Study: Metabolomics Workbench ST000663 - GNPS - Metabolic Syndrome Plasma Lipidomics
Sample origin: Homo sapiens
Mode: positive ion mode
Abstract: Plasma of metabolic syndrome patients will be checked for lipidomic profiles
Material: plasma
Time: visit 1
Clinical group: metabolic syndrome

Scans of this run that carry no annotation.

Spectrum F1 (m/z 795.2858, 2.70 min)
peaks <- data.frame(mzs = c(581.2400, 637.2999, 654.3218, 735.2708, 753.2809, 795.2936),
  intensities = c(33, 119, 36, 1000, 238, 55))

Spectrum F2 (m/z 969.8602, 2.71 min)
peaks <- data.frame(mzs = c(637.3108, 638.3104, 639.2993, 639.4662, 639.4954, 640.3042, 643.3075, 654.3217, 659.2881, 661.3008),
  intensities = c(395, 413, 162, 215, 427, 170, 425, 175, 1000, 190))

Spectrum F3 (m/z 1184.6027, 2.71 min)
peaks <- data.frame(mzs = c(397.1995, 411.1789, 531.2735, 548.2996, 637.3019, 1184.5938),
  intensities = c(62, 37, 1000, 120, 86, 449))

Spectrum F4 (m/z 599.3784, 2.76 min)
peaks <- data.frame(mzs = c(179.1067, 219.1736, 457.1520, 470.2260, 479.2040, 526.2952, 531.2744, 563.4143, 581.4498, 599.3818),
  intensities = c(291, 1000, 235, 159, 164, 140, 169, 116, 166, 980))

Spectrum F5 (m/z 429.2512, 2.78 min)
peaks <- data.frame(mzs = c(294.2595, 295.1954, 309.2095, 313.2029, 327.2170, 369.2334, 387.2587, 429.2498),
  intensities = c(51, 1000, 309, 380, 67, 262, 43, 710))

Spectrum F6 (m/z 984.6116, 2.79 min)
peaks <- data.frame(mzs = c(581.2411, 637.3035, 654.3298, 984.6119),
  intensities = c(126, 1000, 459, 44))

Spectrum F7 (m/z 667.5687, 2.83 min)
peaks <- data.frame(mzs = c(184.0706, 337.2917, 607.4214, 667.5630),
  intensities = c(53, 1000, 44, 213))

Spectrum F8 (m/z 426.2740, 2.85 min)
peaks <- data.frame(mzs = c(115.0786, 138.1342, 149.0187, 288.2383, 344.2910, 370.2073, 409.2327),
  intensities = c(89, 130, 34, 141, 1000, 399, 112))

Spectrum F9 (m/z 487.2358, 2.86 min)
peaks <- data.frame(mzs = c(225.0686, 271.2028, 427.1779, 431.1765, 451.2326, 487.2355),
  intensities = c(76, 83, 208, 610, 53, 1000))

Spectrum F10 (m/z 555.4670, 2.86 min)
peaks <- data.frame(mzs = c(223.0624, 266.9978, 281.0520, 355.0732, 356.0702, 371.0948, 372.1027, 493.2161, 538.1556, 555.4702),
  intensities = c(173, 184, 250, 303, 581, 207, 1000, 243, 161, 460))

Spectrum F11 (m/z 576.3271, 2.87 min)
peaks <- data.frame(mzs = c(119.0847, 133.0674, 147.1162, 263.1262, 307.1142, 397.2035, 411.1786, 531.2751, 559.3082, 576.3315),
  intensities = c(308, 65, 88, 163, 43, 211, 109, 1000, 201, 521))

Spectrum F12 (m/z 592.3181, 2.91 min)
peaks <- data.frame(mzs = c(321.0286, 377.0917, 433.1530, 557.4517, 575.2976, 575.4674, 592.3149),
  intensities = c(83, 429, 1000, 176, 76, 106, 140))

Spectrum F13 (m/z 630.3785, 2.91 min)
peaks <- data.frame(mzs = c(55.0548, 100.1103, 119.0833, 133.0626, 373.0752, 397.1992, 467.3677, 531.2700, 570.3482, 630.3781),
  intensities = c(40, 123, 114, 46, 48, 62, 41, 771, 50, 1000))

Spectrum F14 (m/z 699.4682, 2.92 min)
peaks <- data.frame(mzs = c(219.1729, 231.1741, 575.2120, 593.2283, 608.3712, 639.2582, 639.3171, 639.3984, 639.4628, 699.4601),
  intensities = c(902, 396, 73, 59, 104, 122, 76, 46, 102, 1000))

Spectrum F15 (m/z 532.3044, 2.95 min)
peaks <- data.frame(mzs = c(119.0855, 120.0882, 133.0646, 134.0691, 237.1631, 263.1278, 264.1329, 279.1210, 308.1221, 398.2024),
  intensities = c(848, 290, 389, 88, 1000, 84, 85, 187, 93, 185))

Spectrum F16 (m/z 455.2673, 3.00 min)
peaks <- data.frame(mzs = c(320.1986, 321.2086, 321.2358, 335.2204, 335.2304, 339.2209, 353.2433, 395.2477, 455.2610, 455.2712),
  intensities = c(49, 1000, 49, 195, 146, 140, 78, 403, 143, 359))

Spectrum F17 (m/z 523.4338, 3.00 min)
peaks <- data.frame(mzs = c(153.0722, 184.0777, 332.2541, 469.4053, 505.4110),
  intensities = c(150, 220, 221, 88, 1000))

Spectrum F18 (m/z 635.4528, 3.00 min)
peaks <- data.frame(mzs = c(59.0626, 279.1023, 355.2137, 373.2327, 532.2917, 573.1986, 575.0941, 582.4313, 600.4745, 635.4615),
  intensities = c(22, 36, 175, 105, 50, 35, 52, 227, 53, 1000))

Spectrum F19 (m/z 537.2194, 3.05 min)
peaks <- data.frame(mzs = c(211.0183, 223.0654, 229.0264, 229.0363, 269.1344, 281.0520, 371.0985, 425.0813, 481.1553, 537.2192),
  intensities = c(667, 140, 159, 157, 96, 137, 135, 145, 1000, 284))

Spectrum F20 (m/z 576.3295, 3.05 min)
peaks <- data.frame(mzs = c(119.0860, 133.0651, 147.1147, 263.1261, 335.1738, 397.2118, 434.1523, 531.2772, 559.3134, 576.3354),
  intensities = c(382, 86, 86, 231, 55, 176, 172, 1000, 115, 319))

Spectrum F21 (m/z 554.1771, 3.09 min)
peaks <- data.frame(mzs = c(207.0316, 223.0624, 266.9992, 281.0503, 285.0117, 299.0599, 341.0205, 355.0697, 371.1002, 554.1751),
  intensities = c(103, 328, 216, 309, 101, 58, 64, 970, 1000, 145))

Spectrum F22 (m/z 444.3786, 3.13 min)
peaks <- data.frame(mzs = c(59.0641, 310.2076, 323.2301, 324.2301, 341.2391, 342.2400, 384.2370, 384.2544, 384.2694, 444.3818),
  intensities = c(117, 135, 195, 1000, 159, 346, 101, 304, 121, 260))

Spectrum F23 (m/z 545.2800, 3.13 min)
peaks <- data.frame(mzs = c(119.0878, 165.0311, 183.0420, 229.0030, 379.0995, 397.1920, 415.2111, 435.1669, 439.2075, 545.2838),
  intensities = c(107, 144, 167, 387, 109, 250, 171, 1000, 176, 646))

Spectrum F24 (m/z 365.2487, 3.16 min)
peaks <- data.frame(mzs = c(161.0958, 183.0736, 203.1429, 319.2443, 322.2559, 324.2249, 342.2448, 365.2496),
  intensities = c(27, 57, 15, 132, 57, 19, 59, 1000))

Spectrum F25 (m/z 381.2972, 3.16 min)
peaks <- data.frame(mzs = c(145.1095, 321.2102, 323.2244, 323.2351, 381.2968),
  intensities = c(29, 262, 131, 44, 1000))

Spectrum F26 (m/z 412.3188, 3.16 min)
peaks <- data.frame(mzs = c(101.0567, 107.0697, 149.0202, 249.0747, 275.2583, 351.3088, 352.3117, 399.2789),
  intensities = c(39, 69, 35, 30, 559, 251, 1000, 57))

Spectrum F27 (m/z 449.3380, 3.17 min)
peaks <- data.frame(mzs = c(59.0621, 59.0700, 121.1023, 367.2856, 389.2520, 389.3372, 407.2542),
  intensities = c(820, 110, 41, 351, 1000, 367, 75))

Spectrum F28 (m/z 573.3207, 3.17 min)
peaks <- data.frame(mzs = c(83.0483, 119.0843, 133.1006, 135.0800, 161.1307, 397.1984, 496.1969, 513.2547, 538.3810, 573.3282),
  intensities = c(30, 44, 110, 57, 274, 49, 73, 37, 57, 1000))

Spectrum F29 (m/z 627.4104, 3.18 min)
peaks <- data.frame(mzs = c(59.0625, 165.0868, 219.1717, 431.3818, 432.3853, 434.3999, 610.4334, 627.4151),
  intensities = c(41, 109, 1000, 88, 147, 166, 87, 381))

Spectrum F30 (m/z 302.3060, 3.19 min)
peaks <- data.frame(mzs = c(81.0693, 85.1052, 109.0978, 229.2158, 249.1848, 267.1938, 285.2132, 285.2766, 285.2921, 302.3089),
  intensities = c(44, 11, 13, 74, 58, 80, 123, 41, 123, 1000))

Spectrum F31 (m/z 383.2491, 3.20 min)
peaks <- data.frame(mzs = c(323.2251, 341.2359, 383.2529),
  intensities = c(1000, 310, 210))

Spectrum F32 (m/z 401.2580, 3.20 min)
peaks <- data.frame(mzs = c(141.0546, 189.0179, 289.0707, 301.1601, 323.2222, 341.2389, 383.3120, 401.2624),
  intensities = c(159, 73, 1000, 186, 831, 494, 209, 214))

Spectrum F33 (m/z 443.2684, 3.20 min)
peaks <- data.frame(mzs = c(309.2104, 323.2255, 327.2207, 341.2359, 383.2452, 401.2556, 425.2508, 443.2671),
  intensities = c(724, 1000, 242, 477, 281, 148, 53, 773))

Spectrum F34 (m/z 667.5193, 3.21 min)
peaks <- data.frame(mzs = c(309.2108, 323.2252, 327.2213, 341.2378, 345.2328, 383.2440, 607.4973, 625.5078, 665.4016, 667.5181),
  intensities = c(217, 287, 92, 94, 17, 48, 209, 25, 12, 1000))

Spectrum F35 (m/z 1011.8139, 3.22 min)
peaks <- data.frame(mzs = c(309.2098, 635.4902, 653.5032, 667.5182, 685.5289, 727.5391, 1011.8112),
  intensities = c(49, 32, 40, 1000, 39, 139, 823))

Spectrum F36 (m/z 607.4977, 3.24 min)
peaks <- data.frame(mzs = c(323.2259, 341.2367, 359.2396, 431.3927, 487.2112, 487.2486, 571.2858, 607.4987),
  intensities = c(1000, 478, 52, 99, 30, 30, 65, 740))

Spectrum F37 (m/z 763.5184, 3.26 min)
peaks <- data.frame(mzs = c(309.2094, 327.2201, 383.2475, 401.2583, 419.2237, 635.4927, 653.5034, 667.5181, 727.5413, 763.5120),
  intensities = c(147, 57, 99, 131, 69, 158, 197, 35, 306, 1000))

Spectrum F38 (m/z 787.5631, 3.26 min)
peaks <- data.frame(mzs = c(309.2102, 327.2209, 383.2466, 401.2585, 443.2687, 635.4907, 653.5010, 667.5190, 727.5396, 787.5576),
  intensities = c(197, 88, 97, 66, 958, 68, 87, 205, 434, 1000))

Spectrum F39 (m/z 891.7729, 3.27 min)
peaks <- data.frame(mzs = c(323.2245, 341.2383, 547.4279, 607.4940, 625.5143, 795.4955, 831.5723, 855.5637, 873.5527, 891.7678),
  intensities = c(507, 182, 214, 1000, 224, 263, 140, 157, 149, 536))

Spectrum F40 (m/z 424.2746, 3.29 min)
peaks <- data.frame(mzs = c(149.0245, 279.1595, 323.2263, 323.2592, 329.2107, 341.2236, 341.2414, 359.2494, 383.2446, 383.2608),
  intensities = c(185, 55, 1000, 74, 60, 97, 229, 52, 103, 49))

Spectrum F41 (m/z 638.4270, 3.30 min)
peaks <- data.frame(mzs = c(59.0629, 386.9430, 464.9974, 509.1922, 527.0271, 543.0522, 578.1650, 582.2504, 621.2977, 638.4279),
  intensities = c(285, 12, 41, 14, 29, 18, 18, 26, 23, 1000))

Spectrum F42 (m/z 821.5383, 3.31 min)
peaks <- data.frame(mzs = c(219.1731, 294.1070, 456.2132, 506.1920, 562.2526, 618.3193, 674.3841, 730.4376, 804.5167, 821.5436),
  intensities = c(97, 101, 116, 319, 377, 869, 306, 128, 600, 1000))

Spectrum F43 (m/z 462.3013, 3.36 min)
peaks <- data.frame(mzs = c(131.0856, 135.0807, 195.1164, 207.1065, 209.1182, 237.1639, 341.0197, 429.0882, 445.2725, 462.3006),
  intensities = c(68, 61, 56, 84, 149, 1000, 39, 50, 112, 64))

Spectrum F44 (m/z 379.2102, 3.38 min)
peaks <- data.frame(mzs = c(71.0874, 98.9757, 149.0225, 172.9455, 214.9523, 232.9625, 248.9376, 256.9586, 258.9737, 361.3577),
  intensities = c(88, 104, 388, 376, 1000, 349, 123, 313, 293, 297))

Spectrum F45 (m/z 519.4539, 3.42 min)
peaks <- data.frame(mzs = c(88.1129, 138.0540, 166.0494, 399.2691, 413.2500, 432.3474, 459.3474, 501.4040, 502.2997, 519.4501),
  intensities = c(217, 100, 388, 150, 76, 1000, 91, 84, 168, 658))

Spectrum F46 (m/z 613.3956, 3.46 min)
peaks <- data.frame(mzs = c(163.1092, 179.1089, 219.1747, 222.1379, 223.0655, 484.2387, 553.2806, 613.3887),
  intensities = c(31, 225, 1000, 36, 72, 264, 226, 446))

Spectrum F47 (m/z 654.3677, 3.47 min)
peaks <- data.frame(mzs = c(353.1859, 581.2732, 637.3387, 654.3639),
  intensities = c(61, 119, 1000, 133))

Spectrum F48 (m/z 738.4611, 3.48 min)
peaks <- data.frame(mzs = c(102.1263, 184.0680, 295.2211, 721.4960, 738.4605),
  intensities = c(111, 39, 20, 61, 1000))

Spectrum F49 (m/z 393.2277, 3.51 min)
peaks <- data.frame(mzs = c(71.0866, 149.0239, 150.0260, 151.0288, 167.0375, 168.0400, 169.0424, 263.1561, 280.1582),
  intensities = c(78, 1000, 790, 819, 192, 198, 43, 35, 37))

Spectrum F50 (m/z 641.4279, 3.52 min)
peaks <- data.frame(mzs = c(219.1746),
  intensities = c(1000))

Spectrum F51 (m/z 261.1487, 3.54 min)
peaks <- data.frame(mzs = c(98.9760, 99.9703, 99.9812, 140.0028, 141.0417, 158.9922, 159.0019, 159.0327, 159.9969, 201.0355),
  intensities = c(851, 135, 1000, 186, 160, 389, 85, 170, 390, 128))

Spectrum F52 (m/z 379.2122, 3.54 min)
peaks <- data.frame(mzs = c(149.0246, 172.9439, 214.9534, 256.9634, 256.9827, 258.9741, 274.8965, 275.0089, 318.9976, 361.3719),
  intensities = c(157, 169, 1000, 172, 103, 69, 177, 266, 76, 326))

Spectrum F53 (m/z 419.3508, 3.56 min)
peaks <- data.frame(mzs = c(71.0903, 71.0988, 149.0257, 150.8998, 153.0523, 153.0721, 192.8883, 192.9461, 275.1657, 419.3469),
  intensities = c(71, 48, 92, 116, 186, 23, 78, 52, 62, 1000))

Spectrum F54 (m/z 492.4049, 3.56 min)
peaks <- data.frame(mzs = c(102.1277, 251.0447, 307.1112, 363.1728, 363.7919, 419.2392, 475.2988, 492.4012),
  intensities = c(1000, 185, 247, 409, 68, 514, 418, 189))

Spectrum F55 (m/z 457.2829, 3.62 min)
peaks <- data.frame(mzs = c(173.0378, 285.1708, 303.1779, 323.2249, 337.2442, 341.2345, 351.1861, 397.2870, 440.2633, 457.2863),
  intensities = c(135, 149, 77, 1000, 216, 498, 55, 870, 92, 801))

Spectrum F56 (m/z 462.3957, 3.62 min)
peaks <- data.frame(mzs = c(167.0668, 177.0846, 237.1651, 341.0071, 417.3714, 444.3809, 445.1198, 445.3686, 445.3908, 462.3903),
  intensities = c(156, 113, 387, 266, 90, 640, 234, 70, 93, 1000))

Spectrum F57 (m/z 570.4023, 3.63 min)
peaks <- data.frame(mzs = c(141.0613, 169.0446, 333.3078, 369.3188, 493.3509, 535.3575, 535.3752, 553.3506, 553.3747, 570.4026),
  intensities = c(82, 60, 168, 200, 154, 53, 213, 163, 585, 1000))

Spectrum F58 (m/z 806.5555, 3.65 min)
peaks <- data.frame(mzs = c(184.0734, 399.2458, 413.2728, 415.2188, 416.2362, 416.2650, 706.4713, 729.4592, 788.5468, 806.5480),
  intensities = c(220, 56, 48, 45, 27, 27, 36, 45, 28, 1000))

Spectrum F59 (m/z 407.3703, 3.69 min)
peaks <- data.frame(mzs = c(133.1189, 149.0213, 151.1316, 224.0664, 263.2542, 282.0553, 319.2870, 366.3275, 389.3593, 407.3706),
  intensities = c(11, 17, 25, 14, 23, 12, 12, 220, 129, 1000))

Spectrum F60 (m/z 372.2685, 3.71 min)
peaks <- data.frame(mzs = c(119.0855, 220.1258, 234.1455, 235.1485, 249.1627, 355.1011, 355.1166, 355.1968, 355.2292, 372.2719),
  intensities = c(309, 212, 56, 1000, 65, 57, 140, 51, 46, 808))
